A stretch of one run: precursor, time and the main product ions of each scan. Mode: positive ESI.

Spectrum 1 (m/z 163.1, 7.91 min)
73.0 3
90.9 12
100.8 2
103.9 2
107.0 9
119.0 4
120.0 6
120.9 100
121.9 22
138.8 7
145.1 8
163.1 7

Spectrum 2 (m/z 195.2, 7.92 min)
89.0 10
133.1 9
138.0 10
150.0 2
151.1 4
152.9 4
153.9 100
167.0 6
172.0 2
177.0 16
183.1 3
195.0 6

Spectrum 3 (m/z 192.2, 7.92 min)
117.9 3
118.9 41
136.1 4
146.1 4
147.1 4
149.0 11
149.8 37
150.9 100
164.3 4
168.8 5
171.4 3
174.1 20
175.0 11
192.2 12

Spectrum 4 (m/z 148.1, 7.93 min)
72.0 52
86.1 35
102.2 36
103.7 22
120.0 36
125.4 14
127.0 35
127.8 100
130.0 33
131.2 16
136.1 46
137.0 18
138.6 15
147.8 72

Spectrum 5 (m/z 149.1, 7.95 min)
58.9 11
72.9 100
116.9 64
130.9 60

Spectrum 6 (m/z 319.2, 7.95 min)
171.0 100
224.9 5
253.2 7
255.0 4
263.2 4
272.8 2
277.2 4
278.0 21
281.0 4
283.0 5
287.3 5
301.0 39
302.0 2
319.0 16

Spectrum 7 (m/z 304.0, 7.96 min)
166.1 5
186.2 6
188.1 20
205.1 100
243.0 9
262.9 24
276.9 5
281.0 4
284.1 4
285.3 4
286.2 22
286.9 22
295.6 4
304.2 9

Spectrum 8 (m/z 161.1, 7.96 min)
118.9 43
119.9 100
132.0 5
138.0 6
149.8 2
152.9 12

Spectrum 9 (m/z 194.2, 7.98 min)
58.0 4
99.9 4
134.9 22
149.0 45
152.0 4
152.9 100
159.1 7
166.1 6
170.7 3
176.0 5
177.2 4
179.1 2
194.1 15

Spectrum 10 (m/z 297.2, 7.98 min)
137.1 3
148.5 3
149.1 100
195.0 3
198.3 6
211.1 3
216.6 5
219.1 3
252.0 3
255.9 15
261.2 4
279.2 46
279.9 4
297.0 3

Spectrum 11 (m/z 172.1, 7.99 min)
71.9 16
88.1 4
88.9 67
89.9 48
111.9 4
116.1 10
125.9 58
130.0 8
130.9 11
143.6 5
151.5 9
154.1 12
155.0 11
172.1 100

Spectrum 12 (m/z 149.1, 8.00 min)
58.9 3
60.0 5
72.9 27
73.9 39
105.9 19
108.9 3
117.0 6
117.9 33
122.0 7
129.5 100
131.9 42
133.0 3
138.4 34

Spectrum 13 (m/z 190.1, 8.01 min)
144.9 39
146.9 30
148.1 29
149.0 100
160.0 22
162.1 8
168.1 13
168.9 49
169.7 15
172.1 22
173.0 79
178.2 19
181.1 54
181.6 18

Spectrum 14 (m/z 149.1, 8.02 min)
63.0 3
73.0 9
73.8 6
75.0 4
88.9 33
107.1 7
109.9 42
119.1 7
123.0 4
129.4 15
130.1 100
133.0 36
138.2 10
139.0 27

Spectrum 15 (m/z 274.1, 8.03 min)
183.4 25
184.8 22
196.0 100
212.1 22
221.6 28
228.2 18
232.0 18
232.9 63
237.7 23
239.1 47
249.0 18
256.1 36
257.1 23
265.1 16

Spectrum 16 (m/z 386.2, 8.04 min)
133.1 3
147.0 3
177.1 3
191.2 5
221.1 3
234.9 11
239.0 12
304.7 4
323.1 50
341.1 100
350.1 4
351.1 3
367.9 5
369.2 3

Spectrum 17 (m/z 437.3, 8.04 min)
171.2 5
231.6 3
258.9 5
280.4 3
300.9 3
305.3 6
325.0 2
378.2 3
389.0 2
391.0 28
391.9 100
392.7 4
419.2 20
420.4 2

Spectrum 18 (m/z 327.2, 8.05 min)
133.0 100
177.0 39
195.1 3
221.0 20
239.1 21
265.1 4
283.1 19
309.1 11
327.1 3

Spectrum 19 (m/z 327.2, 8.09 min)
133.0 100
134.1 60
154.9 7
177.0 32
178.0 36
195.3 9
221.0 9
222.0 33
240.3 21
283.3 17
284.3 20
295.1 9
310.3 15
311.2 13

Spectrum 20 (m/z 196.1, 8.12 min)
81.1 11
84.0 6
89.1 5
133.2 20
137.0 6
151.1 7
153.0 10
153.9 16
154.9 100
161.0 51
166.6 6
178.1 36
179.0 17
196.1 16

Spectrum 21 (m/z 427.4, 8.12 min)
129.0 30
141.1 5
149.0 5
215.1 9
251.3 5
269.0 100
287.0 64
314.9 3
378.2 5
381.1 4
384.7 4
409.1 17
409.7 10
418.0 11

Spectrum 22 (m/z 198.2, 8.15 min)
81.0 6
83.1 7
96.0 6
96.9 9
97.9 6
108.0 5
111.0 10
157.1 5
157.9 100
161.1 5
181.1 22
182.3 7
189.6 54
198.2 10

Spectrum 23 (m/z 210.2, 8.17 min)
145.5 4
154.1 10
166.2 5
168.2 8
169.0 39
173.7 8
178.0 6
187.0 5
188.8 5
192.1 10
193.0 100
194.1 10
201.0 5
210.1 6

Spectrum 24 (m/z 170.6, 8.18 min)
71.8 13
88.9 100
129.0 6
129.8 3
143.1 3
149.8 4
151.8 9
152.6 4
153.2 4

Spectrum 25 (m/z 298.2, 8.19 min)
195.0 57
253.1 19
280.1 3
280.9 100

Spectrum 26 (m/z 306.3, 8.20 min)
144.9 10
215.1 4
216.4 5
217.0 3
253.0 9
269.6 41
288.1 8
289.0 100
306.2 3

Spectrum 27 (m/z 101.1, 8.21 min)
58.9 57
59.9 100
72.8 9
73.9 5
83.0 29

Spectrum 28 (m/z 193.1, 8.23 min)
58.9 7
117.0 33
135.0 3
137.2 2
151.8 100
175.0 16
176.0 3

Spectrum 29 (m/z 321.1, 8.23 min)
149.1 17
156.1 60
209.1 12
223.2 33
261.1 100
268.9 21
275.0 14
279.0 15
279.9 15
284.9 99
302.9 50
303.9 24
313.3 18
321.1 12

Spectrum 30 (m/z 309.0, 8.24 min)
143.3 4
144.8 6
215.1 29
216.8 14
218.5 7
251.2 5
262.4 8
263.0 76
267.9 100
272.6 20
290.2 21
291.1 25
292.5 4
302.6 4

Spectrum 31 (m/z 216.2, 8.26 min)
121.2 6
141.2 6
142.0 6
155.0 7
156.1 8
169.1 8
171.1 38
175.0 100
188.0 5
198.0 69
199.0 59
207.1 22
208.1 10
216.1 90

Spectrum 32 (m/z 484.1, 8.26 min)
181.8 14
184.4 24
200.2 37
242.4 40
249.1 57
367.7 65
388.1 16
414.3 29
447.1 15
448.0 100
455.4 15
465.2 32
466.1 48
475.6 55

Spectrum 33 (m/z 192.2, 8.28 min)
118.9 48
146.0 8
147.0 9
149.0 11
149.9 54
150.9 100
156.0 6
165.3 4
168.9 8
171.0 23
174.1 32
174.9 7
179.7 5
192.1 10

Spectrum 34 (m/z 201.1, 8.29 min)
74.1 16
82.9 13
109.0 22
111.2 19
113.9 36
128.5 19
151.0 18
154.8 49
156.0 28
158.9 17
159.8 76
169.1 18
183.0 100
201.0 29

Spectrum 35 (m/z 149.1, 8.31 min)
59.0 3
72.9 100
117.0 16
130.9 41
137.0 2
148.9 8

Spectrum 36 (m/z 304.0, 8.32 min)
192.2 7
196.2 7
199.0 7
223.6 12
247.4 11
258.1 20
262.8 100
268.1 10
269.1 15
275.3 18
280.9 21
286.7 55
301.3 10
304.2 18

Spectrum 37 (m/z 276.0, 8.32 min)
215.2 5
230.3 6
234.1 32
234.9 100
239.8 5
240.8 20
243.8 5
248.1 8
252.7 10
254.6 7
258.1 17
259.0 12
266.9 5
276.4 9

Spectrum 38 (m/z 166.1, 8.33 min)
120.0 4
123.9 7
125.0 14
126.1 3
131.1 6
145.4 11
148.1 14
149.0 100
166.0 12

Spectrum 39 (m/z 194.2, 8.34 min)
58.0 4
99.9 3
117.0 3
117.9 3
134.9 20
138.1 4
149.1 3
151.9 3
152.8 100
159.0 2
166.0 5
170.7 3
176.1 5
194.2 8

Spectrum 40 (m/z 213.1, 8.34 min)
94.0 54
94.9 8
119.0 54
120.0 9
195.0 48
196.1 18
213.1 100

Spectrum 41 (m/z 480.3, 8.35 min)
164.2 14
166.1 26
182.0 37
259.4 9
265.5 8
365.0 11
368.0 9
375.1 11
418.4 11
426.2 14
444.3 32
445.0 15
462.2 100
463.4 13

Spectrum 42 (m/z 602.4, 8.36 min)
212.1 35
357.8 40
389.5 34
418.7 30
435.6 27
455.3 25
456.0 22
488.7 24
545.0 46
566.0 20
579.9 49
584.3 100
585.3 21
590.8 51

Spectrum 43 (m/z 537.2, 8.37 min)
212.1 70
282.1 38
371.8 37
437.3 73
447.4 61
488.9 98
497.4 45
499.0 39
500.7 55
505.1 98
514.9 91
516.1 63
519.2 100
520.1 83

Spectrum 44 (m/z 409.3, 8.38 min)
162.9 14
212.1 48
234.2 16
274.8 17
293.5 19
324.0 32
347.2 24
363.0 27
367.5 15
386.8 16
391.0 100
391.7 25
392.2 43
400.5 34

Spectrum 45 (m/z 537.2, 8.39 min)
183.9 66
194.9 26
281.1 49
421.0 62
450.5 27
452.3 36
458.2 27
492.1 25
496.9 75
500.5 100
502.5 27
507.5 39
520.2 60
529.9 46

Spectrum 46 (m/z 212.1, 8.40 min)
93.9 61
94.9 78
95.9 19
119.0 60
119.9 88
121.0 25
158.1 6
172.8 10
196.1 82
197.0 100

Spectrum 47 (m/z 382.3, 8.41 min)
174.9 40
212.0 100
279.1 25
292.9 27
318.0 15
329.0 6
337.3 9
339.4 5
340.8 6
346.7 10
347.2 11
357.6 7
360.8 25
364.1 68

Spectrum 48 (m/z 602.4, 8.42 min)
358.7 29
490.1 59
503.4 59
543.5 28
556.8 30
557.9 27
567.1 100
568.2 48
574.4 50
577.4 37
581.1 31
585.3 53
585.8 94
586.4 52

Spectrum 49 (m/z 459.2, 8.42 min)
166.0 30
177.2 8
212.1 100
244.1 7
278.2 12
297.1 7
301.3 10
388.0 17
415.1 19
416.8 10
422.0 17
422.7 19
424.3 8
426.1 8

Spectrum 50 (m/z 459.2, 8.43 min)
211.9 20
213.2 29
247.1 22
278.1 15
301.3 13
353.9 10
367.9 6
405.9 7
414.9 7
419.2 15
422.7 6
423.5 100
441.8 17
451.1 13

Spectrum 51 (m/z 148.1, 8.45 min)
71.9 9
89.9 6
98.9 6
102.0 15
103.5 7
105.9 23
107.1 5
127.3 17
127.8 16
130.0 10
130.7 8
132.2 11
133.5 5
148.1 100

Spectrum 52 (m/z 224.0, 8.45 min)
127.3 9
152.1 7
156.2 7
164.1 15
165.1 69
176.8 54
177.9 64
179.0 13
182.9 100
203.1 16
205.1 28
206.0 15
207.1 13
223.9 29

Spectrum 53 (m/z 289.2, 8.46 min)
145.0 14
211.2 8
212.1 9
217.0 10
226.0 12
228.3 8
243.0 37
247.0 13
247.8 45
261.7 9
271.1 100
272.0 11
280.7 8
289.1 31

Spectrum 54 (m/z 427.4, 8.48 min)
128.9 31
215.1 6
268.9 100
287.0 18
287.5 4
295.1 15
317.2 5
341.4 4
363.8 7
367.3 5
382.1 4
394.4 6
409.1 17
412.7 4

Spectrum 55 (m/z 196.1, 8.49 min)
80.9 10
84.0 9
121.1 9
137.9 11
151.1 11
152.7 39
154.0 22
154.9 100
161.1 69
175.3 13
178.1 56
179.1 43
184.3 17
196.1 67

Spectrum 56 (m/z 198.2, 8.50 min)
70.0 4
83.1 5
84.1 4
97.0 7
97.9 7
111.1 9
125.1 4
128.4 5
157.9 100
163.2 6
181.2 16
189.5 20
190.1 13
198.2 8

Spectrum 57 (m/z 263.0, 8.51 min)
216.9 100
221.0 3
234.7 10
244.1 2
245.0 11

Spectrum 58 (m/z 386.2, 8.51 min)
150.1 4
160.0 4
188.9 4
227.1 100
236.4 9
282.5 4
304.8 9
333.2 5
339.0 5
342.3 4
351.2 9
358.2 8
368.1 16
369.0 7

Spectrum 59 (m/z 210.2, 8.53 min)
154.1 3
166.9 7
168.1 4
168.8 45
169.5 3
173.7 3
182.0 12
192.0 13
193.1 100
194.0 5
195.2 5
198.0 3
200.6 4
210.0 8

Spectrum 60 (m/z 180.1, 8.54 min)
122.1 3
123.1 5
125.0 4
135.2 8
137.1 4
138.1 4
139.2 10
139.8 100
145.0 6
153.1 8
160.2 19
163.1 38
164.1 8
172.3 3

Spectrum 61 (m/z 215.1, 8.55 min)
77.0 2
81.0 3
95.1 4
127.1 3
159.0 3
169.2 2
170.8 3
173.9 13
179.2 5
183.1 4
187.0 4
197.1 12
204.5 4
215.1 100

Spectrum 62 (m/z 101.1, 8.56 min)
58.9 43
59.9 100
73.1 12
73.9 6
79.8 2
83.0 21
83.8 6

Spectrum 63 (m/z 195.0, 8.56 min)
58.0 4
88.9 12
117.7 2
133.0 8
135.0 13
138.0 7
148.8 3
151.2 3
152.9 3
153.9 100
166.1 4
177.0 14
195.0 9

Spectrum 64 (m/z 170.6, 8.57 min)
71.9 12
88.9 100
125.9 4
129.0 2
130.1 3
134.2 3
149.6 6
152.0 9
153.0 3
158.8 6

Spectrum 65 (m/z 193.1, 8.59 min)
58.9 8
116.9 33
134.9 6
151.8 100
172.1 2
175.0 11

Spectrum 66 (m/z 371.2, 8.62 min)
133.0 89
147.0 4
177.1 100
195.2 5
221.0 37
239.1 8
239.9 3
259.1 18
265.0 19
283.2 48
327.1 37
352.4 5
353.1 26
354.0 7

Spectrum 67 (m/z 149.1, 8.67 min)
59.0 3
72.9 100
80.8 3
103.2 2
104.9 4
107.2 7
117.0 25
121.1 10
125.7 6
128.0 19
128.6 8
131.0 40
139.9 18
148.9 73

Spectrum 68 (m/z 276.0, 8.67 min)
190.6 6
215.2 11
217.1 5
218.0 4
221.3 8
230.1 5
234.9 100
235.4 4
241.0 5
252.9 4
257.4 8
258.0 23
258.9 23
276.2 5

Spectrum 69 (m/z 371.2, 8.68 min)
132.9 87
133.9 14
177.0 100
178.0 18
221.1 28
239.2 11
265.1 36
283.2 54
309.1 14
327.1 45
328.1 15
330.9 14
354.2 14
355.2 16

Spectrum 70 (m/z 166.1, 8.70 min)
83.8 6
103.9 7
120.1 7
124.2 40
125.0 38
126.0 9
131.2 13
138.1 17
145.6 22
148.2 27
149.2 88
154.4 18
157.0 6
166.0 100

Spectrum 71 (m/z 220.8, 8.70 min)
90.9 9
143.0 6
161.0 11
164.3 14
173.9 8
175.0 13
177.1 12
178.0 17
178.9 8
180.0 7
185.2 8
202.2 7
203.0 100
221.0 25

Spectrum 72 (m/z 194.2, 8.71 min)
58.0 6
99.8 5
135.1 19
138.1 3
149.1 3
151.1 3
151.8 7
152.9 100
166.0 7
170.9 3
173.1 3
176.2 4
177.0 3
194.1 11

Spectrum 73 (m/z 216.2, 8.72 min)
170.1 7
171.2 15
174.1 9
174.9 81
179.2 20
180.2 28
188.2 7
192.6 7
195.1 11
195.6 10
197.9 100
199.0 68
204.2 11
216.1 35

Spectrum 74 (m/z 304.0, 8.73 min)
189.1 13
199.2 18
215.3 17
221.0 20
223.8 20
241.0 13
257.2 17
262.8 100
269.0 21
280.7 17
285.1 31
286.1 51
286.9 67
295.7 13

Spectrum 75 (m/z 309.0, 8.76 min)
195.1 6
209.0 7
226.1 9
233.4 9
246.2 15
256.4 11
263.0 30
266.4 8
267.8 75
273.0 7
273.9 10
277.0 18
291.1 100
300.6 15

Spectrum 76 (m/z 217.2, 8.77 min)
72.9 28
99.0 30
126.9 52
155.1 31
170.8 71
172.1 26
173.1 36
174.1 26
174.9 44
176.0 79
181.1 23
199.0 100
208.1 27
217.1 31

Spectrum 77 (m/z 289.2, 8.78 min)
145.1 31
221.2 28
237.7 23
243.2 21
244.2 18
248.0 71
261.0 33
261.9 18
265.8 23
271.1 52
272.1 30
273.3 16
289.0 100
289.6 32

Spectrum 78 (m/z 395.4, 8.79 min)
263.1 3
271.4 6
288.9 5
289.4 3
342.0 4
348.9 15
353.9 5
359.1 3
360.4 24
376.6 7
377.3 100
378.2 8
386.4 5
395.3 9

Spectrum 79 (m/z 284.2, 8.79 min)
109.1 11
121.2 9
134.5 7
135.1 5
149.0 5
202.2 5
206.0 7
239.1 23
242.4 8
242.9 14
252.2 11
266.0 26
267.0 100
284.3 37

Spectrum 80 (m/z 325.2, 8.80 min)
212.0 2
213.1 2
268.1 31
269.1 100
307.1 5
316.2 3
325.3 11

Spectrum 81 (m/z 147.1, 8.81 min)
56.8 15
84.6 10
96.9 7
101.9 15
105.0 30
105.8 86
119.1 29
126.4 100
127.1 21
129.1 12
135.6 19
138.0 89
146.8 66
147.5 12

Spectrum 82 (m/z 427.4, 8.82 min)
128.9 33
233.2 9
246.9 5
269.1 100
287.2 60
331.1 5
354.3 10
360.3 5
381.0 7
383.5 5
403.5 10
409.3 7
410.3 9
420.3 11

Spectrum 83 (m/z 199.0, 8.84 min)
68.9 30
80.9 29
82.9 61
92.9 26
94.9 28
96.9 54
99.9 29
107.0 40
111.0 23
121.0 30
128.1 19
158.0 69
181.1 25
199.1 100

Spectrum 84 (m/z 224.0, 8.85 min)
121.0 9
161.1 9
165.0 100
167.2 13
176.8 36
178.0 57
179.1 10
182.5 8
183.0 52
203.2 7
205.0 19
206.1 35
207.1 34
224.1 9

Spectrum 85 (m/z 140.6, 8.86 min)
98.8 14
113.2 5
119.4 5
120.0 100
122.0 10
128.8 37
130.9 2

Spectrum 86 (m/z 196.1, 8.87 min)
83.9 10
135.1 8
136.1 17
136.9 14
149.4 11
151.0 15
153.9 17
154.8 100
161.0 20
175.3 14
178.0 31
179.1 26
184.4 7
196.2 82

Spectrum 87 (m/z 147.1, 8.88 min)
72.1 13
85.9 22
103.9 18
106.9 38
119.4 79
120.7 14
121.2 11
126.0 17
127.4 65
128.1 23
129.6 26
136.0 8
138.5 100
139.2 38

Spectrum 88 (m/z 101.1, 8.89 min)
59.0 33
60.0 100
72.9 5
73.9 10
80.0 7
83.0 28
84.1 7
91.4 5
101.1 3

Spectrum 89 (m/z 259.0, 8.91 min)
113.1 5
164.9 4
171.2 3
183.1 6
184.2 4
202.0 5
212.8 100
214.1 3
217.9 33
223.1 4
231.1 5
240.4 4
241.1 34
242.0 6

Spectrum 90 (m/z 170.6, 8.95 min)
71.9 13
88.9 100
125.9 2
128.1 3
128.9 3
129.9 4
142.0 3
149.5 4
150.1 4
151.9 7
153.1 4

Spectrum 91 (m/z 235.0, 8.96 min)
100.9 7
135.0 5
157.0 5
179.1 100
189.2 6
193.1 7
193.9 97
206.4 5
207.1 9
211.6 6
217.1 54
218.1 5
226.0 8
235.1 22

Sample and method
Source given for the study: sea water
Acquired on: TSQ Vantage (Thermo Scientific)
Sample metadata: method: reverse phase LC, TSQ Vantage SRM, ESI; setting: coastal bay, surface water; material: surface seawater
Title: MetaboLights MTBLS293 - GNPS Metabolites from surface seawater collected in Narragansett Bay
MassIVE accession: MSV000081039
